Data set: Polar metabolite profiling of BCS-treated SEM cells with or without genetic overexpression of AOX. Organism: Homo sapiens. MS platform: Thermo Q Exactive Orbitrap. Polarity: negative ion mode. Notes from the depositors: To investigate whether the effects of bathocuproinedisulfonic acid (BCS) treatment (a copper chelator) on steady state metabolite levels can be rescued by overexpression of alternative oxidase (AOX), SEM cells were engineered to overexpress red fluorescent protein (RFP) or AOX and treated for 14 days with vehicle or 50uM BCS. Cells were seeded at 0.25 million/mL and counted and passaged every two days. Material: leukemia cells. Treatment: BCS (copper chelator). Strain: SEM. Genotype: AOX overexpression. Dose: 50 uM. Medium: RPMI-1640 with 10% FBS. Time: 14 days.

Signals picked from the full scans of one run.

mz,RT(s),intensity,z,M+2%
148.994,346,8.4e5,-,-
382.964,346,7.9e5,-,-
182.999,347,1.1e6,-,-
319.003,347,5.3e5,-,-
248.973,347,4.3e5,-,-
595.985,349,3.3e5,-,-
273.999,349,1.0e6,-,-
157.123,349,9.7e5,-,-
122.025,349,7.6e5,-,-
299.034,349,3.3e5,-,-
348.996,349,2.4e5,-,-
625.951,350,3.6e5,-,-
123.015,350,1.5e6,-,-
283.264,350,1.3e6,-,-
379.978,350,1.1e6,-,-
110.025,350,2.7e5,-,-
294.993,350,2.7e5,-,-
288.917,350,2.6e5,-,-
161.036,350,2.5e5,-,-
257.875,350,2.5e5,-,-
245.039,350,1.6e5,-,-
586.992,352,1.4e6,-,-
293.175,352,4.1e5,1,-
91.022,352,1.5e6,-,-
106.996,352,4.7e5,-,-
154.996,352,4.4e5,-,-
171.139,352,4.2e5,-,-
152.985,352,3.5e5,-,-
93.034,352,3.3e5,-,-
165.019,352,2.4e5,-,-
321.001,352,2.3e5,-,-
281.248,352,2.2e5,-,-
369.004,352,1.9e5,-,-
114.019,352,1.6e5,-,-
241.217,352,1.2e5,-,-
382.987,353,7.2e4,-,-
197.977,353,2.7e5,-,-
223.028,353,2.2e5,-,-
139.998,353,1.9e5,-,-
171.066,353,1.7e5,-,-
286.919,355,5.5e5,-,-
587.995,355,4.2e5,-,-
368.010,355,3.5e5,-,-
87.045,355,3.4e5,-,-
154.003,355,2.9e5,-,-
311.169,355,2.6e5,-,-
84.332,355,2.4e5,-,-
325.184,355,2.3e5,-,-
136.040,355,2.3e5,-,-
76.970,355,2.1e5,-,-
200.986,355,2.0e5,-,-
135.971,355,1.9e5,-,-
472.943,355,1.1e5,-,-
277.021,356,9.6e4,-,-
199.170,356,3.9e5,-,-
182.009,356,3.6e5,-,-
161.009,356,2.6e5,-,-
88.004,356,2.3e5,-,-
405.047,356,1.2e5,-,-
588.991,357,1.7e5,-,-
274.891,357,6.3e4,-,-
129.092,358,3.1e5,-,-
227.201,358,2.7e5,-,-
151.040,358,2.5e5,-,-
129.056,358,2.0e5,-,-
263.041,358,1.9e5,-,-
350.004,358,1.9e5,-,-
563.007,358,1.8e5,-,-
74.991,358,1.1e5,-,-
137.024,358,1.0e5,-,-
261.061,358,9.8e4,-,-
244.007,358,8.1e4,-,-
297.153,359,9.1e4,-,-
219.175,359,1.5e6,-,-
117.019,359,5.7e5,-,-
127.004,359,3.0e5,-,-
84.332,359,2.8e5,-,-
365.055,359,1.5e5,-,-
146.017,359,1.5e5,-,-
222.982,359,1.4e5,-,-
185.112,359,1.2e5,-,-
242.176,359,1.1e5,-,-
384.097,359,8.2e4,-,-
269.211,359,7.9e4,-,-
87.009,361,9.8e5,-,-
246.023,361,5.8e5,1,-
373.022,361,4.2e5,-,-
423.059,361,1.5e5,-,-
98.025,361,1.3e5,-,-
103.003,361,1.2e5,-,-
382.063,361,1.2e5,-,-
381.078,361,1.1e5,-,-
200.010,361,1.1e5,-,-
84.009,361,9.9e4,-,-
250.144,361,9.0e4,-,-
287.004,362,1.1e5,-,-
71.014,362,6.6e5,-,-
208.986,362,4.6e5,-,-
101.061,362,2.6e5,-,-
73.029,362,2.6e5,-,-
